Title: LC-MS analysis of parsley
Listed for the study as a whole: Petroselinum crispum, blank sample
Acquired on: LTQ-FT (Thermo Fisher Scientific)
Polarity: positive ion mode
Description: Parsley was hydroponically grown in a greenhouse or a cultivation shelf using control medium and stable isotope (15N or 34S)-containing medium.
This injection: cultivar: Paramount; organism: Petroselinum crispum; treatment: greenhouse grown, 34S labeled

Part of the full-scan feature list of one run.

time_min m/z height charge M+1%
30.99 347.170 1.0e5 1 19
30.99 478.249 5.9e4 - -
30.99 296.170 5.5e4 - -
30.99 625.176 2.8e4 - -
30.99 499.179 2.7e4 - -
30.99 645.239 2.6e4 - -
31.05 476.233 1.4e5 1 21
31.05 504.264 9.9e4 - -
31.05 497.161 3.9e4 - -
31.05 474.255 3.4e4 - -
31.05 506.279 2.7e4 - -
31.05 526.224 2.3e4 - -
31.11 746.234 9.8e4 1 38
31.11 711.198 4.1e4 1 27
31.11 729.207 2.7e4 1 40
31.17 364.196 5.7e4 - -
31.17 428.212 5.4e4 1 24
31.17 460.239 2.8e4 - -
31.17 282.154 2.3e4 - -
31.17 564.248 2.2e4 - -
31.17 348.201 1.9e4 - -
31.17 313.165 1.6e4 - -
31.23 370.170 1.6e5 1 15
31.23 298.149 6.4e4 1 11
31.23 310.186 5.2e4 - -
31.23 480.243 4.5e4 1 27
31.23 432.207 3.1e4 - -
31.23 442.192 2.1e4 - -
31.23 453.137 1.6e4 - -
31.28 425.201 6.4e4 - -
31.28 468.207 5.6e4 - -
31.28 306.181 3.3e4 - -
31.34 492.265 8.8e4 1 23
31.34 498.253 3.6e4 - -
31.34 513.194 2.2e4 - -
31.34 312.164 2.0e4 - -
31.34 455.212 1.7e4 - -
31.39 368.227 1.7e5 1 17
31.39 457.227 6.2e4 1 23
31.39 496.237 3.1e4 - -
31.39 410.238 2.7e4 - -
31.45 858.358 4.0e4 1 34
31.45 365.168 3.4e4 - -
31.45 362.127 3.3e4 - -
31.45 840.310 2.5e4 1 59
31.45 350.144 2.5e4 - -
31.45 729.352 2.1e4 - -
31.48 364.160 1.5e5 - -
31.48 360.132 2.5e4 - -
31.48 392.191 2.4e4 - -
31.48 342.175 2.1e4 - -
31.56 506.186 1.9e5 1 20
31.56 298.186 2.1e4 - -
31.59 281.159 4.9e4 - -
31.59 450.196 2.8e4 - -
31.63 430.228 8.5e4 1 20
31.63 424.254 2.1e4 - -
31.63 515.115 2.1e4 - -
31.63 542.244 1.9e4 - -
31.63 409.147 1.8e4 - -
31.68 970.339 3.5e4 1 42
31.68 477.160 2.9e4 - -
31.68 321.082 2.6e4 - -
31.68 536.196 1.5e4 - -
31.74 339.092 8.1e4 1 13
31.74 520.296 3.5e4 - -
31.74 310.149 1.6e4 - -
31.83 342.212 1.3e5 1 16
31.83 314.181 1.2e5 1 12
31.83 548.217 5.8e4 1 24
31.83 386.202 5.4e4 - -
31.83 348.129 3.9e4 - -
31.83 472.209 2.2e4 - -
31.91 546.223 2.8e4 - -
31.91 413.164 2.3e4 - -
31.91 368.155 1.9e4 - -
31.91 581.205 1.8e4 - -
31.97 504.207 7.3e4 - -
31.97 545.197 2.3e4 - -
31.97 442.192 1.9e4 - -
31.97 616.247 1.6e4 - -
31.97 474.254 1.5e4 - -
32.03 332.133 7.2e4 1 16
32.03 353.134 3.9e4 - -
32.03 528.170 3.4e4 1 20
32.03 422.238 2.4e4 - -
32.03 361.149 2.4e4 - -
32.03 404.101 2.4e4 - -
32.03 312.165 2.4e4 - -
32.03 458.140 1.8e4 - -
32.10 469.228 4.5e4 - -
32.10 500.234 2.9e4 - -
32.10 282.154 1.9e4 - -
32.16 696.364 7.2e4 1 33
32.16 689.264 5.1e4 1 32
32.16 446.258 3.9e4 1 22
32.16 418.228 3.2e4 - -
32.16 352.196 2.3e4 - -
32.21 480.171 1.9e5 1 21
32.21 668.332 1.6e5 1 32
